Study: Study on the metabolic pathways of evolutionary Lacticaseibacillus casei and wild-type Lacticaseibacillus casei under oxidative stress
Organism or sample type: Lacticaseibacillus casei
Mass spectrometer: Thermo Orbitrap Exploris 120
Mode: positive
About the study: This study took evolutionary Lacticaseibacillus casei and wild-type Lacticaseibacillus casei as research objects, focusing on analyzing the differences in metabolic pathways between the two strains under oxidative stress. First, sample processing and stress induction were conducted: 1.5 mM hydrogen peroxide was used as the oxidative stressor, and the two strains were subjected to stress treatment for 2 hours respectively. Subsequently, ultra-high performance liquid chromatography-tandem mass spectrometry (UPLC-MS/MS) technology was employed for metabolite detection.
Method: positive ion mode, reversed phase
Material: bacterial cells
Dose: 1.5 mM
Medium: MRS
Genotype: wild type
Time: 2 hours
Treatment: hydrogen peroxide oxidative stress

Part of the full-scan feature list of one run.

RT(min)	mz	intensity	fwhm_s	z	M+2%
2.86	669.321	7.2e6	3	1	-
2.86	335.164	2.6e6	3	-	-
2.86	432.721	2.5e6	2	2	-
2.86	786.364	2.5e6	2	1	-
2.86	247.129	1.3e7	2	1	-
2.86	470.236	1.0e7	2	2	-
2.86	418.704	8.2e6	2	-	-
2.86	441.702	6.0e6	2	2	-
2.86	357.214	5.0e6	2	1	-
2.86	642.310	4.8e6	2	1	-
2.86	390.194	3.4e6	2	2	-
2.86	598.269	3.0e6	2	2	-
2.86	836.403	2.5e6	2	1	-
2.86	526.745	2.4e6	3	-	-
2.87	477.220	1.3e7	2	1	-
2.87	541.250	1.1e7	2	2	-
2.87	402.193	5.9e6	2	2	-
2.87	525.254	5.8e6	2	2	-
2.87	797.380	4.4e6	3	1	-
2.87	79.870	3.0e6	1	-	-
2.87	315.148	2.8e6	2	2	-
2.87	167.100	2.7e6	2	-	-
2.87	837.364	2.2e6	2	3	-
2.87	271.632	2.0e6	2	-	-
2.87	698.784	1.9e6	3	2	-
2.87	799.847	3.4e6	3	2	-
2.87	399.217	2.3e6	2	2	-
2.87	237.650	2.1e6	2	2	-
2.87	363.201	2.0e6	2	2	-
2.88	360.213	1.1e7	2	1	-
2.88	300.671	6.5e6	3	2	-
2.88	442.242	5.1e6	2	1	-
2.88	79.870	4.0e6	1	-	-
2.88	597.793	3.2e6	2	-	-
2.88	79.925	2.9e6	2	-	-
2.88	497.525	2.8e6	2	3	-
2.88	546.283	2.5e6	5	2	-
2.88	299.682	2.4e6	2	2	-
2.88	641.328	2.0e6	2	-	-
2.88	179.129	5.4e6	2	-	-
2.88	317.182	4.4e6	2	1	-
2.88	569.760	2.6e6	4	-	-
2.88	212.121	2.2e6	2	-	-
2.89	612.300	1.0e7	5	1	8
2.89	437.215	4.4e6	2	1	-
2.89	618.797	4.1e6	3	2	-
2.89	486.258	2.4e6	2	-	-
2.89	290.161	2.2e6	2	-	-
2.89	653.825	2.2e6	2	-	-
2.89	537.279	2.0e6	3	-	-
2.89	458.225	1.1e7	2	1	-
2.89	465.239	8.7e6	2	2	-
2.89	261.145	8.3e6	2	-	-
2.89	499.215	6.6e6	3	1	-
2.89	288.192	4.4e6	2	-	-
2.89	432.209	3.9e6	6	-	-
2.89	262.153	3.0e6	2	3	-
2.89	534.241	2.5e6	2	-	-
2.89	385.178	2.2e6	3	-	-
2.89	540.280	2.0e6	2	-	-
2.90	243.134	4.5e6	2	-	-
2.90	639.311	2.8e6	3	1	-
2.90	504.249	1.4e7	3	2	-
2.90	304.151	5.8e6	2	1	-
2.90	459.246	3.6e6	2	-	-
2.90	405.212	3.2e6	2	2	-
2.90	705.339	2.3e6	3	2	-
2.90	487.253	7.4e6	2	1	-
2.90	584.304	5.7e6	2	1	-
2.90	489.225	4.8e6	2	-	-
2.90	479.580	3.1e6	2	3	-
2.90	244.129	2.6e6	2	-	-
2.90	329.182	2.4e6	3	-	-
2.90	855.874	2.1e6	2	2	-
2.90	361.172	1.9e6	3	-	-
2.91	472.227	1.3e7	4	2	-
2.91	526.263	1.2e7	2	1	5
2.91	343.198	9.1e6	3	1	-
2.91	276.156	8.0e6	2	1	-
2.91	582.289	7.4e6	2	1	-
2.91	584.340	5.1e6	2	1	-
2.91	463.247	4.7e6	2	2	-
2.91	286.176	4.7e6	11	-	-
2.91	408.199	4.4e6	3	2	-
2.91	348.178	3.9e6	2	-	-
2.91	515.246	3.6e6	3	-	-
2.91	234.134	3.1e6	3	-	-
2.91	442.193	2.6e6	2	2	-
2.91	674.829	6.7e6	3	2	-
2.91	662.816	5.5e6	2	2	-
2.91	570.289	5.0e6	2	1	-
2.91	724.411	4.5e6	2	1	-
2.91	571.612	3.4e6	2	3	-
2.91	388.219	2.9e6	2	-	-
2.91	409.966	2.8e6	2	2	-
2.91	424.544	2.6e6	1	3	-
2.91	636.315	2.2e6	2	-	-
2.91	628.792	2.1e6	3	-	-
2.91	436.216	2.1e6	2	2	-
2.91	283.650	2.0e6	2	-	-
2.91	434.713	1.9e6	1	-	-
2.92	456.200	7.3e6	2	2	-
2.92	629.800	6.6e6	3	1	-
2.92	228.134	4.8e6	3	-	-
2.92	453.555	3.2e6	2	3	-
2.92	772.311	2.1e6	3	-	-
2.92	480.723	2.0e6	4	2	-
2.92	346.198	1.9e6	2	-	-
2.92	546.620	1.9e6	3	-	-
2.92	505.731	1.3e7	3	2	-
2.92	654.302	1.1e7	3	2	-
2.92	219.134	9.7e6	2	1	-
2.92	487.238	8.9e6	1	3	-
2.92	526.243	6.3e6	2	2	-
2.92	323.671	5.6e6	2	2	-
2.92	730.357	4.7e6	2	2	-
2.92	122.096	3.2e6	2	-	-
2.92	105.070	2.0e6	2	-	-
2.93	652.639	9.3e6	2	3	-
2.93	489.730	9.1e6	3	2	-
2.93	489.981	8.4e6	2	2	-
2.93	334.161	5.2e6	2	-	-
2.93	754.337	4.7e6	3	1	-
2.93	312.192	4.6e6	3	-	-
2.93	573.949	3.1e6	3	3	-
2.93	359.266	2.8e6	2	-	-
2.93	572.267	2.6e6	2	1	-
2.93	465.730	2.5e6	3	-	-
2.93	697.313	2.3e6	3	-	-
2.93	286.140	2.1e6	2	-	-
2.93	211.108	2.0e6	3	-	-
2.93	291.666	7.7e6	2	2	-
2.93	332.218	5.7e6	2	1	-
2.93	267.637	4.7e6	2	2	-
2.93	332.182	4.7e6	2	-	-
2.93	867.385	4.7e6	3	1	-
2.93	180.136	4.4e6	2	2	-
2.93	315.148	3.1e6	2	2	-
2.93	747.859	2.8e6	2	2	-
2.93	563.284	2.6e6	2	2	-
2.94	434.196	1.3e7	3	2	-
2.94	306.653	5.8e6	3	2	-
2.94	373.209	4.1e6	3	-	-
2.94	703.837	3.2e6	3	2	-
2.94	321.185	2.8e6	3	2	-
2.94	457.241	2.4e6	3	-	-
2.94	377.672	1.9e6	2	2	-
2.94	423.209	5.8e6	3	2	-
2.94	438.738	4.8e6	2	2	-
2.94	411.727	4.5e6	2	-	-
2.94	522.266	4.4e6	2	3	-
2.94	495.257	4.4e6	2	1	-
2.94	568.617	3.0e6	2	3	-
2.94	215.139	2.6e6	3	-	-
2.94	344.661	2.5e6	2	2	-
2.94	74.093	2.4e6	3	-	-
2.94	712.327	2.4e6	3	-	-
2.95	412.225	7.8e6	2	2	-
2.95	499.288	6.1e6	2	1	-
2.95	632.317	5.7e6	3	2	-
2.95	593.776	4.1e6	2	2	-
2.95	597.792	3.7e6	2	2	-
2.95	564.768	3.2e6	2	2	-
2.95	371.199	2.9e6	3	-	-
2.95	695.344	2.3e6	3	2	-
2.95	335.188	2.1e6	4	-	-
2.95	561.290	2.1e6	5	2	-
2.95	204.136	2.0e6	1	-	-
2.95	306.677	1.3e7	3	2	-
2.95	391.220	3.9e6	2	2	-
2.95	632.066	3.8e6	3	2	-
2.95	336.190	3.6e6	3	2	-
2.95	487.254	3.5e6	2	1	-
2.95	466.573	2.9e6	3	3	-
2.95	460.715	2.3e6	3	2	-
2.95	300.671	2.2e6	2	-	-
2.95	627.315	2.1e6	4	-	-
2.95	569.286	2.0e6	3	-	-
2.95	454.266	1.9e6	2	-	-
2.96	221.624	3.0e6	3	2	-
2.96	367.162	2.9e6	3	-	-
2.96	463.221	2.3e6	4	2	-
2.96	288.192	1.9e6	2	-	-
2.96	769.858	4.1e6	2	2	-
2.96	510.184	2.8e6	2	-	-
2.96	493.980	2.5e6	2	-	-
2.96	385.220	2.0e6	2	-	-
2.97	405.685	1.5e7	3	2	-
2.97	514.244	6.5e6	2	2	-
2.97	810.364	5.8e6	3	1	20
2.97	302.171	5.8e6	3	-	-
2.97	399.193	4.7e6	4	2	-
2.97	622.808	4.6e6	2	2	-
2.97	714.344	3.7e6	2	1	-
2.97	657.970	3.0e6	2	3	-
2.97	380.194	2.4e6	2	-	-
2.97	493.729	2.4e6	2	2	-
2.97	575.267	2.1e6	2	2	-
2.97	389.203	2.0e6	14	-	-
2.97	519.229	1.3e7	1	1	-
2.97	626.315	5.5e6	3	-	-
2.97	578.249	2.3e6	2	1	-
2.97	756.335	2.0e6	2	2	-
2.97	271.177	9.7e6	2	2	-
2.97	524.781	8.6e6	2	2	-
2.97	679.353	6.1e6	2	1	-
2.97	290.171	5.4e6	2	-	-
2.97	767.370	4.5e6	2	1	-
2.97	375.188	3.8e6	3	-	-
2.97	683.338	3.0e6	3	1	-
2.97	516.765	1.9e6	1	2	-
2.98	332.218	1.2e7	2	1	-
2.98	418.201	3.8e6	3	2	-
2.98	546.260	3.4e6	2	2	-
2.98	497.273	2.7e6	2	-	-
2.98	330.165	2.7e6	2	-	-
2.98	528.280	2.5e6	3	-	-
2.98	835.397	1.9e6	3	1	-
2.98	401.203	5.6e6	2	1	-
2.98	300.202	3.2e6	8	-	-
2.98	599.795	3.2e6	3	2	-
2.98	531.938	2.3e6	2	3	-
2.98	294.653	2.2e6	1	-	-
2.98	528.773	1.9e6	2	-	-
2.99	585.783	1.4e7	2	2	-
2.99	744.690	1.1e7	2	3	-
2.99	339.664	9.2e6	2	2	-
2.99	519.242	8.5e6	2	1	-
2.99	588.300	7.6e6	2	1	21
2.99	511.773	5.7e6	2	2	-
2.99	250.137	4.8e6	2	-	-
2.99	317.182	3.4e6	3	-	-
2.99	610.786	3.0e6	3	2	-
2.99	448.183	2.9e6	2	-	-
2.99	315.182	2.6e6	2	-	-
2.99	487.232	2.5e6	4	2	-
2.99	641.806	2.4e6	4	-	-
2.99	266.160	2.2e6	3	-	-
2.99	244.657	2.0e6	4	-	-
2.99	456.231	2.0e6	4	-	-
2.99	630.273	1.9e6	4	-	-
2.99	804.860	1.9e6	2	2	-
2.99	213.123	5.0e6	2	-	-
2.99	368.175	3.4e6	2	-	-
2.99	298.680	2.1e6	2	-	-
2.99	654.813	1.9e6	2	1	-
3.00	634.321	6.4e6	2	2	-
3.00	360.213	4.8e6	2	-	-
3.00	710.348	4.1e6	3	1	-
3.00	511.749	3.2e6	2	2	-
3.00	600.604	3.1e6	2	3	-
3.00	655.310	2.7e6	2	1	-
3.00	281.156	2.6e6	2	-	-
3.00	266.148	2.4e6	1	-	-
3.00	256.177	2.1e6	2	-	-
3.00	775.367	1.5e7	2	2	-
3.00	461.717	9.9e6	2	2	-
3.00	485.359	7.5e6	1	1	-
3.00	440.236	5.5e6	3	2	-
3.00	611.627	5.0e6	2	3	-
3.00	712.364	5.0e6	2	1	-
3.00	371.229	4.0e6	2	-	-
3.00	399.235	3.4e6	2	-	-
3.00	823.364	3.1e6	2	2	-
3.00	440.252	2.8e6	2	-	-
3.00	387.169	2.7e6	1	3	-
3.00	784.854	2.5e6	2	2	-
3.00	922.428	2.5e6	2	1	-
3.00	249.674	2.4e6	3	-	-
3.00	320.182	2.4e6	2	-	-
3.00	642.307	2.2e6	3	2	-
3.00	299.700	2.0e6	1	-	-
3.00	387.272	1.9e6	3	-	-
3.01	549.246	1.0e7	2	3	-
3.01	338.145	6.5e6	2	2	-
3.01	728.837	6.2e6	2	2	-
3.01	756.353	4.7e6	2	-	-
3.01	308.171	3.7e6	2	2	-
3.01	219.129	3.2e6	2	-	-
3.01	497.732	3.0e6	2	-	-
3.01	432.209	2.3e6	3	-	-
3.01	563.772	2.1e6	3	2	-
3.01	684.307	2.1e6	3	2	-
3.01	671.980	1.9e6	3	-	-
3.01	378.533	3.1e6	3	3	-
3.01	484.744	2.7e6	3	2	-
3.01	196.121	2.0e6	3	-	-
3.02	453.720	8.1e6	2	2	-
3.02	634.294	7.9e6	2	3	-
3.02	390.693	4.3e6	3	2	-
3.02	800.381	3.5e6	3	1	-
3.02	661.826	3.4e6	2	2	-
3.02	538.286	3.3e6	2	2	-
3.02	438.245	2.5e6	2	-	-
3.02	798.860	2.5e6	3	2	-
3.02	267.482	2.4e6	3	3	-
3.02	469.715	1.3e7	2	2	-
3.02	950.944	1.3e7	3	2	-
3.02	603.281	1.2e7	3	1	-
3.02	736.364	9.8e6	2	1	12
3.02	363.711	7.5e6	2	2	-
3.02	302.144	7.4e6	2	2	-
3.02	368.685	5.7e6	2	2	-
3.02	302.207	3.8e6	3	-	-
3.02	433.549	3.6e6	3	3	-
3.02	324.163	3.1e6	2	-	-
3.02	811.396	3.0e6	2	1	-
3.02	414.204	2.8e6	2	2	-
3.02	906.432	2.3e6	3	1	-
3.02	540.284	2.3e6	2	-	-
3.02	690.334	2.1e6	2	-	-
3.02	672.316	1.9e6	3	3	-
3.03	285.135	1.3e7	2	1	-
3.03	304.151	5.0e6	2	-	-
3.03	593.780	3.5e6	2	2	-
3.03	938.423	3.2e6	2	1	-
3.03	756.848	2.4e6	2	-	-
3.03	570.289	2.3e6	3	-	-
3.03	867.411	1.9e6	2	2	-
3.03	304.177	1.2e7	2	1	-
3.03	776.865	3.0e6	4	-	-
3.03	568.940	2.7e6	2	3	-
3.03	539.743	2.5e6	2	2	-
3.03	649.820	2.3e6	3	2	-
3.03	473.227	2.1e6	2	-	-
3.04	618.325	1.2e7	3	1	-
3.04	783.437	6.8e6	2	1	-
3.04	242.186	5.9e6	2	-	-
3.04	478.251	5.9e6	2	2	-
3.04	650.288	5.2e6	3	-	-
3.04	448.202	4.8e6	2	2	-
3.04	456.281	4.6e6	2	1	-
3.04	420.733	4.5e6	2	2	-
3.04	233.144	4.3e6	2	2	-
3.04	669.321	3.6e6	3	1	-
3.04	277.118	3.2e6	2	-	-
3.04	617.278	2.9e6	2	2	-
3.04	359.229	2.7e6	2	-	-
3.04	720.841	2.1e6	2	1	-
3.04	357.195	2.0e6	1	-	-
3.04	222.626	7.8e6	2	2	-
3.04	618.779	6.7e6	2	2	-
3.04	587.284	4.2e6	4	-	-
3.04	435.228	4.1e6	2	2	-
3.04	205.097	2.7e6	3	-	-
3.04	508.257	2.7e6	3	-	-
3.04	204.136	2.5e6	2	-	-
3.04	192.138	2.0e6	9	-	-
3.04	425.209	1.8e6	2	-	-
3.04	317.682	6.9e6	2	2	-
3.04	911.389	6.5e6	2	2	-
3.04	753.845	5.9e6	2	2	-
3.04	655.323	4.8e6	2	2	-
3.04	424.171	3.7e6	2	-	-
3.04	759.370	3.2e6	2	3	-
3.04	607.929	2.8e6	1	3	-
3.04	221.170	2.1e6	1	-	-
3.04	612.557	2.0e6	1	-	-
3.05	338.177	6.7e6	3	2	-
3.05	215.139	5.0e6	2	-	-
3.05	631.319	4.4e6	2	2	-
3.05	378.704	4.1e6	2	-	-
3.05	387.224	3.8e6	3	-	-
3.05	853.454	3.7e6	2	1	-
3.05	439.225	3.1e6	2	2	-
3.05	657.327	2.0e6	1	-	-
3.05	565.752	6.1e6	2	2	-
3.05	466.733	4.9e6	2	2	-
3.05	157.097	4.3e6	2	-	-
3.05	584.784	3.9e6	2	2	-
3.05	360.688	3.9e6	2	-	-
3.05	511.233	2.8e6	3	2	-
3.05	530.294	2.7e6	2	-	-
3.05	300.180	2.5e6	2	-	-
3.05	499.234	2.5e6	3	2	-
3.05	505.232	2.4e6	2	-	-
3.05	723.854	1.9e6	2	2	-
3.05	750.347	1.9e6	3	-	-
3.06	195.113	1.0e7	2	1	-
3.06	383.720	1.0e7	2	2	-
3.06	633.316	6.6e6	2	2	-
3.06	832.402	4.4e6	2	2	-
3.06	304.187	4.2e6	2	-	-
3.06	116.071	2.8e6	10	-	-
3.06	260.178	2.6e6	1	-	-
3.06	554.578	2.1e6	2	3	-
3.06	703.851	2.0e6	2	2	-
3.06	337.150	2.0e6	2	-	-
3.06	695.343	1.2e7	2	2	-
3.06	260.161	9.8e6	2	-	-
3.06	214.629	5.3e6	2	2	-
3.06	788.375	4.6e6	3	2	-
3.06	253.118	4.3e6	2	-	-
3.06	598.321	4.2e6	2	-	-
3.06	533.251	3.2e6	2	2	-
3.06	468.233	3.2e6	2	2	-
3.06	435.242	2.9e6	2	-	-
3.06	587.782	2.5e6	2	-	-
3.06	404.202	2.5e6	2	2	-
3.06	318.202	2.4e6	2	-	-
